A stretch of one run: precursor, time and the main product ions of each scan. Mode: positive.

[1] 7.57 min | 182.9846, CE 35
BEGIN PEAKS
> 141.815 1000
END PEAKS

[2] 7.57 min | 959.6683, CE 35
BEGIN PEAKS
> 933.643 1000
END PEAKS

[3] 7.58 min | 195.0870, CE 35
BEGIN PEAKS
> 88.887 52
> 119.085 37
> 132.871 103
> 138.084 1000
> 149.888 59
> 151.020 100
> 154.149 46
> 179.093 32
END PEAKS

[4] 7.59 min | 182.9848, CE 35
BEGIN PEAKS
> 141.880 1000
END PEAKS

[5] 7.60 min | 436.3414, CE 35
BEGIN PEAKS
> 260.809 50
> 391.069 1000
> 395.321 36
END PEAKS

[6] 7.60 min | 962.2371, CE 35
BEGIN PEAKS
> 489.347 61
> 567.558 1000
END PEAKS

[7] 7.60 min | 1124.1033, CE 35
BEGIN PEAKS
> 324.217 1000
> 403.091 312
> 891.452 237
> 992.397 358
> 1091.925 122
END PEAKS

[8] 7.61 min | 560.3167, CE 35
BEGIN PEAKS
> 360.769 313
> 413.170 544
> 480.727 174
> 519.035 1000
> 546.567 733
END PEAKS

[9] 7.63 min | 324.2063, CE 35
BEGIN PEAKS
> 212.201 31
> 268.212 1000
END PEAKS

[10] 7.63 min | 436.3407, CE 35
BEGIN PEAKS
> 261.074 110
> 385.704 99
> 391.102 1000
END PEAKS

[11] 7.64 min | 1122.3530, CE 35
BEGIN PEAKS
> 667.274 215
> 870.074 80
> 878.488 689
> 883.630 430
> 969.944 236
> 990.006 1000
END PEAKS

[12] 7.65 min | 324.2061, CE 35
BEGIN PEAKS
> 268.173 1000
> 279.223 38
END PEAKS

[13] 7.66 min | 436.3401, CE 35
BEGIN PEAKS
> 390.940 1000
> 391.794 32
> 409.047 92
> 417.514 54
END PEAKS

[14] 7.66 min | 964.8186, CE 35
BEGIN PEAKS
> 574.395 169
> 785.554 189
> 956.751 1000
END PEAKS

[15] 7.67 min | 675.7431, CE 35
BEGIN PEAKS
> 257.104 1000
> 370.297 413
END PEAKS

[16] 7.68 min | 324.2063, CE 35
BEGIN PEAKS
> 268.223 1000
END PEAKS

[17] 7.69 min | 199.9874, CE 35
BEGIN PEAKS
> 158.846 1000
END PEAKS

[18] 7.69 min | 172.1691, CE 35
BEGIN PEAKS
> 125.647 110
> 130.922 1000
> 153.840 312
END PEAKS

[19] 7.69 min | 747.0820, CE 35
BEGIN PEAKS
> 472.863 1000
END PEAKS

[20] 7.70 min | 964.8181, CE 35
BEGIN PEAKS
> 709.296 344
> 956.112 1000
END PEAKS

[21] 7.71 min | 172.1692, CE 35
BEGIN PEAKS
> 126.086 43
> 128.140 32
> 130.879 1000
> 135.911 69
END PEAKS

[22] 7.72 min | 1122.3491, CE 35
BEGIN PEAKS
> 596.390 229
> 666.011 110
> 746.301 681
> 752.720 178
> 777.939 829
> 790.078 192
> 876.041 178
> 878.204 179
> 890.135 780
> 990.162 1000
> 991.033 546
> 1057.986 63
END PEAKS

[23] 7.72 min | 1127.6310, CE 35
BEGIN PEAKS
> 592.054 1000
> 805.696 442
> 1049.346 244
END PEAKS

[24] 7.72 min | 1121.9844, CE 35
BEGIN PEAKS
> 665.948 145
> 667.125 76
> 758.996 140
> 778.141 443
> 779.103 167
> 890.436 283
> 970.134 55
> 990.235 1000
END PEAKS

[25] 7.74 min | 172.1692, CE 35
BEGIN PEAKS
> 60.122 48
> 115.467 59
> 121.173 168
> 129.023 137
> 130.903 1000
> 131.833 85
> 148.624 100
> 153.749 197
> 154.372 61
END PEAKS

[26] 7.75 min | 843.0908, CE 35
BEGIN PEAKS
> 806.563 744
> 816.097 1000
END PEAKS

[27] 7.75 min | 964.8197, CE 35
BEGIN PEAKS
> 338.752 242
> 810.242 1000
> 886.561 284
END PEAKS

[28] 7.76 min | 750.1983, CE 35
BEGIN PEAKS
> 317.858 293
> 604.720 1000
> 638.486 156
END PEAKS

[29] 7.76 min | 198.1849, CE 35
BEGIN PEAKS
> 66.989 225
> 82.909 474
> 94.895 290
> 96.063 169
> 110.865 314
> 113.967 130
> 121.093 435
> 134.831 263
> 156.973 1000
> 174.159 190
> 180.013 546
END PEAKS

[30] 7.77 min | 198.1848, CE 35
BEGIN PEAKS
> 68.989 310
> 72.057 191
> 82.902 1000
> 95.104 256
> 97.000 379
> 99.865 218
> 107.139 171
> 121.078 144
> 123.968 281
> 127.862 62
> 156.881 509
> 180.011 346
> 180.918 356
END PEAKS

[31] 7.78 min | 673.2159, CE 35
BEGIN PEAKS
> 224.551 173
> 334.489 1000
> 544.108 273
END PEAKS

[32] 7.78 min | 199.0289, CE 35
BEGIN PEAKS
> 68.950 52
> 70.924 72
> 81.070 143
> 92.983 86
> 93.957 78
> 95.104 50
> 97.136 182
> 98.048 49
> 99.853 64
> 107.103 84
> 108.060 157
> 111.035 611
> 121.074 68
> 128.172 131
> 137.024 37
> 139.138 153
> 157.889 1000
> 160.945 264
> 163.041 120
> 163.793 109
> 180.899 376
END PEAKS

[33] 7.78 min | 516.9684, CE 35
BEGIN PEAKS
> 309.751 811
> 359.382 141
> 371.229 1000
> 440.750 622
END PEAKS

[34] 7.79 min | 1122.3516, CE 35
BEGIN PEAKS
> 442.056 66
> 555.182 93
> 666.231 342
> 667.120 267
> 678.224 55
> 766.162 107
> 777.890 80
> 791.538 174
> 857.953 58
> 878.040 147
> 878.777 342
> 890.310 370
> 891.090 45
> 892.563 107
> 989.986 1000
> 991.183 180
> 1007.927 54
> 1092.035 122
END PEAKS

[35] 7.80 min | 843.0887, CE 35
BEGIN PEAKS
> 479.051 339
> 824.724 1000
END PEAKS

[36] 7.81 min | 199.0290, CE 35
BEGIN PEAKS
> 79.018 30
> 96.877 228
> 100.076 79
> 105.859 62
> 107.958 57
> 110.867 81
> 121.062 287
> 154.922 48
> 157.957 1000
> 163.189 174
> 180.103 71
END PEAKS

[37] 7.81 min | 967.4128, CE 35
BEGIN PEAKS
> 347.849 761
> 647.109 251
> 920.725 849
> 944.206 1000
END PEAKS

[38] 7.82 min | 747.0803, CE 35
BEGIN PEAKS
> 723.078 1000
END PEAKS

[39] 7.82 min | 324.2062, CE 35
BEGIN PEAKS
> 213.137 74
> 268.318 558
> 269.194 1000
> 280.171 76
> 283.063 61
> 283.981 38
END PEAKS

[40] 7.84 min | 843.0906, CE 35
BEGIN PEAKS
> 334.629 872
> 406.765 414
> 739.126 1000
> 834.863 322
END PEAKS

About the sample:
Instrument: LTQ-FT (Thermo Fisher Scientific)
This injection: a blank or control run
Data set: Untargeted metabolome analysis of foods using LC-MS (1)
